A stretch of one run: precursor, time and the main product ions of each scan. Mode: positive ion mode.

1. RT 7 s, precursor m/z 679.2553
365.136 / 1000
337.102 / 368
366.141 / 335
338.110 / 136
607.202 / 50
363.215 / 47
312.946 / 45
232.976 / 43
494.820 / 41

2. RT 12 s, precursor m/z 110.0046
100.020 / 1000
86.987 / 761
104.999 / 658
110.004 / 584
82.007 / 430
87.987 / 149
96.983 / 115
101.021 / 52
97.984 / 47
106.003 / 42

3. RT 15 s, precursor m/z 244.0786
244.078 / 1000
200.044 / 522
209.048 / 115
191.035 / 112
203.051 / 84
156.033 / 51
182.032 / 45
112.046 / 40
170.999 / 34
226.075 / 31
147.029 / 30
92.005 / 25
201.004 / 25
115.033 / 24

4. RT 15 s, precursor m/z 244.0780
244.077 / 1000
200.043 / 399
209.047 / 152
191.038 / 117
156.033 / 99
112.045 / 98
165.039 / 61
226.074 / 58
177.048 / 53
182.998 / 47
161.027 / 46
203.044 / 44
115.036 / 39
223.015 / 39

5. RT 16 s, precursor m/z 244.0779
244.077 / 1000
200.045 / 589
191.038 / 352
165.034 / 310
209.049 / 192
145.047 / 175
170.028 / 130
170.045 / 127
182.033 / 113
164.032 / 99
163.042 / 96
177.059 / 96
219.021 / 96
105.028 / 90

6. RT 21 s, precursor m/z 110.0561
110.055 / 1000
108.075 / 72

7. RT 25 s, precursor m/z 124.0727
124.071 / 1000
80.052 / 79
98.997 / 58
122.056 / 55

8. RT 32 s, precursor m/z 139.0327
139.035 / 1000
122.019 / 136
97.061 / 59
111.076 / 55
79.044 / 47
122.064 / 47
114.093 / 45
83.043 / 34

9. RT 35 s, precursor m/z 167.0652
120.076 / 1000
167.065 / 467
105.035 / 97
143.993 / 97
121.079 / 86
162.002 / 72
107.044 / 65
110.067 / 63
84.954 / 61
102.965 / 50
138.062 / 50
152.040 / 50

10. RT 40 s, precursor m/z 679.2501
365.135 / 1000
337.104 / 663
366.138 / 283
338.109 / 253
367.150 / 135
245.104 / 63
370.891 / 54
363.696 / 52
262.889 / 47
664.002 / 43
415.059 / 42

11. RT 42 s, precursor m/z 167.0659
120.077 / 1000
167.066 / 574
84.955 / 102
103.055 / 83
111.997 / 61
164.101 / 61
121.078 / 51
145.010 / 47
131.044 / 45
162.008 / 45

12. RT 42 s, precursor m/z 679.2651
365.134 / 1000
337.101 / 616
338.115 / 155
366.140 / 147
333.035 / 58
335.223 / 55
367.138 / 50
339.293 / 48
394.812 / 48
671.802 / 47
197.063 / 43
167.039 / 42
633.278 / 42
267.034 / 40

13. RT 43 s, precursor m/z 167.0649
120.076 / 1000
167.066 / 980
162.004 / 123
131.045 / 112
143.994 / 112
84.960 / 87
149.058 / 81
121.081 / 78
151.076 / 72
111.042 / 69
151.022 / 63
102.971 / 60
121.063 / 54
110.057 / 49

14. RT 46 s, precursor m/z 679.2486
365.140 / 1000
337.105 / 550
366.137 / 152
365.190 / 64
365.248 / 44
367.141 / 41

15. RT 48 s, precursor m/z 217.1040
217.103 / 1000
195.051 / 160
174.115 / 104
169.971 / 91
148.053 / 84
179.012 / 81
160.991 / 74
212.953 / 66
158.051 / 63
105.030 / 53
108.086 / 51
181.044 / 51
142.057 / 48

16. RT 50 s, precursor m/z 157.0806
157.081 / 1000
140.082 / 119
134.089 / 108
95.045 / 66
139.066 / 51
131.971 / 49
138.116 / 46
146.952 / 35

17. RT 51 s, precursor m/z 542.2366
337.106 / 1000
338.106 / 267
228.119 / 145
339.107 / 48

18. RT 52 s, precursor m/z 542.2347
337.106 / 1000
338.107 / 275
228.119 / 240
339.110 / 96

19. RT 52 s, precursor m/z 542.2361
337.104 / 1000
338.109 / 253
228.120 / 140

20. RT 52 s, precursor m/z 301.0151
221.057 / 1000
186.084 / 275
223.058 / 147
301.020 / 96
157.079 / 79
165.059 / 77
193.947 / 60
299.148 / 50
261.049 / 48
224.063 / 44
141.999 / 41
222.062 / 41

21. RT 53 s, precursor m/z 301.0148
221.056 / 1000
223.055 / 437
301.013 / 153
222.061 / 119
186.085 / 78
266.953 / 51
157.080 / 47
225.112 / 47
185.087 / 44
161.058 / 43
283.042 / 43

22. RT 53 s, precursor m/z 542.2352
337.105 / 1000
338.105 / 246
228.119 / 163

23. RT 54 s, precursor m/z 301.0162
221.057 / 1000
222.060 / 265
186.085 / 154
223.056 / 146
169.060 / 67
299.150 / 56
147.044 / 53
187.088 / 53
157.082 / 49
224.060 / 46

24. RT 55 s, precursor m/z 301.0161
221.058 / 1000
223.057 / 205
185.081 / 183
186.092 / 120
222.063 / 119
157.078 / 97
105.029 / 92
204.032 / 68
221.033 / 59
155.008 / 48
151.033 / 45
220.058 / 43

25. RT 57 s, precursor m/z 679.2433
365.136 / 1000
337.103 / 481
366.140 / 338
338.106 / 117
407.086 / 53
282.038 / 50
368.141 / 50
620.891 / 45

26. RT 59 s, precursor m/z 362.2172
228.120 / 1000
163.074 / 456
157.079 / 368
229.122 / 183
233.074 / 84
222.063 / 66
307.072 / 66
149.059 / 64
134.059 / 62
158.089 / 62
164.078 / 59
291.057 / 59
181.046 / 55
106.034 / 48

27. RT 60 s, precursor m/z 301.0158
221.057 / 1000
223.053 / 240
186.086 / 190
222.057 / 138
185.081 / 121
157.080 / 115
251.065 / 43
169.062 / 42

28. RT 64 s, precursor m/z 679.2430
365.136 / 1000
337.106 / 428
366.139 / 262
338.104 / 102
521.021 / 44
177.113 / 42
339.117 / 42

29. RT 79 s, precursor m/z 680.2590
365.136 / 1000
337.105 / 329
338.110 / 114
366.148 / 114
251.053 / 57
368.145 / 57
367.151 / 51
337.199 / 49
363.292 / 45
457.048 / 45
256.130 / 43
371.226 / 42
367.768 / 40
368.991 / 40

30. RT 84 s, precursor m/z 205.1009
188.069 / 1000
146.056 / 294
189.071 / 178
159.091 / 110
182.986 / 93
185.030 / 85
118.058 / 72
147.064 / 60
186.043 / 54
132.077 / 50
169.083 / 50
117.057 / 48

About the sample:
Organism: Homo sapiens
Acquired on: maXis
Clinical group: healthy
Material: skin
Data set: DrugMetabolism
